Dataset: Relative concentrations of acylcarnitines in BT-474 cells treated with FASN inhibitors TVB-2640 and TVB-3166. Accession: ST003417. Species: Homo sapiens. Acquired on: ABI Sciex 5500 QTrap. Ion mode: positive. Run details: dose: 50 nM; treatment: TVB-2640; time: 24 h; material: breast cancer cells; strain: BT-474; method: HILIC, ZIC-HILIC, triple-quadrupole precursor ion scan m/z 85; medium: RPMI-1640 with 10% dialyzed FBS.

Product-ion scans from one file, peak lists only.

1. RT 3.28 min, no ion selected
204.1 100
218.2 82
204.3 66
218.4 55
218.0 48
260.3 36
219.3 32
193.1 30
192.8 27
268.1 27
189.2 25
260.1 23
267.9 18
257.3 16
205.0 14
190.5 11
202.1 11
262.4 11
196.3 9
202.4 9
210.0 9
210.9 9

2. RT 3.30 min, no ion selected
204.0 100
204.2 91
204.4 89
218.2 83
218.0 60
193.1 31
259.8 31
268.4 29
269.3 29
192.9 26
260.2 23
218.9 17
260.0 17
267.9 17
268.2 17
192.7 14
202.1 14
202.4 14
217.7 14
205.3 11
219.5 11
230.3 11

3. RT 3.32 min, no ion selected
204.1 100
204.3 71
218.1 71
203.9 61
218.4 37
205.3 27
192.9 24
193.2 24
219.2 18
260.3 18
268.0 16
220.5 14
267.8 14
259.8 12
191.2 10
202.2 10
218.7 10
261.1 10
262.1 10
294.3 10
189.3 8
211.5 8

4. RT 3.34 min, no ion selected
204.2 100
204.0 92
217.9 61
218.3 58
218.1 45
294.4 29
260.2 18
193.2 16
260.1 16
260.5 16
268.2 16
192.9 13
202.4 13
219.0 13
259.9 13
261.9 13
262.2 13
269.0 13
272.2 13
189.0 11
189.2 11
190.3 11

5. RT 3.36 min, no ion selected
204.2 100
204.0 91
218.0 51
218.2 45
188.0 21
203.7 19
260.3 19
205.1 17
193.0 13
205.4 13
260.0 13
294.1 13
203.0 11
219.5 11
232.3 11
228.3 9
243.9 9
267.9 9
276.0 9
189.1 8
193.4 8
204.8 8

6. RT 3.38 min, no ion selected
204.1 100
218.2 98
218.0 91
204.4 76
218.5 65
261.9 24
192.9 20
260.3 20
261.7 17
219.3 15
205.3 13
218.7 13
219.0 13
193.2 11
220.4 11
259.9 11
276.1 11
205.0 9
258.6 9
276.4 9
318.4 9
185.5 7

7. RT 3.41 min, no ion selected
218.2 100
204.0 88
204.6 66
204.4 57
260.0 25
189.0 14
218.7 14
219.9 14
192.7 12
193.1 12
260.3 12
189.4 11
192.9 11
202.9 11
219.2 11
188.0 9
218.9 9
219.4 9
220.1 9
260.5 9
276.0 9
276.2 9

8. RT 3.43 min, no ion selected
218.2 100
204.3 80
204.0 73
189.1 18
204.9 14
219.0 14
260.2 14
275.9 14
188.9 12
191.5 12
205.3 11
260.0 11
189.4 9
190.8 9
191.1 9
192.7 9
206.0 9
219.3 9
220.2 9
276.2 9
211.2 7
212.0 7

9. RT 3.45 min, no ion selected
218.3 100
218.0 90
204.3 72
204.0 57
260.3 18
259.9 16
260.1 15
219.1 14
193.3 11
205.4 10
218.9 10
188.8 9
192.9 9
220.0 9
189.0 8
189.2 8
191.4 8
244.4 8
262.1 8
294.4 8
206.2 6
219.4 6

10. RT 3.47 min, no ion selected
218.0 100
218.3 86
204.2 51
204.0 30
260.1 25
193.1 20
260.4 20
203.9 17
219.0 15
219.2 15
189.0 14
193.3 11
206.3 11
262.5 10
192.8 8
205.3 8
191.3 7
204.9 7
228.5 7
262.2 7
275.9 7
188.3 6

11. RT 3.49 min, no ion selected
218.2 100
204.1 55
260.0 16
260.4 15
219.3 12
203.7 10
204.9 10
219.0 10
220.1 8
188.1 7
189.3 6
193.0 6
275.7 6
275.9 6
189.0 4
189.5 4
193.4 4
217.0 4
217.6 4
253.3 4
262.3 4
276.3 4

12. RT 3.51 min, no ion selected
218.2 100
218.4 85
204.3 59
204.0 42
217.8 35
260.1 29
260.4 22
219.1 18
189.1 12
219.5 12
276.1 12
259.8 11
220.0 9
205.1 8
191.1 7
189.9 6
190.3 5
191.3 5
193.8 5
195.1 5
244.2 5
260.9 5
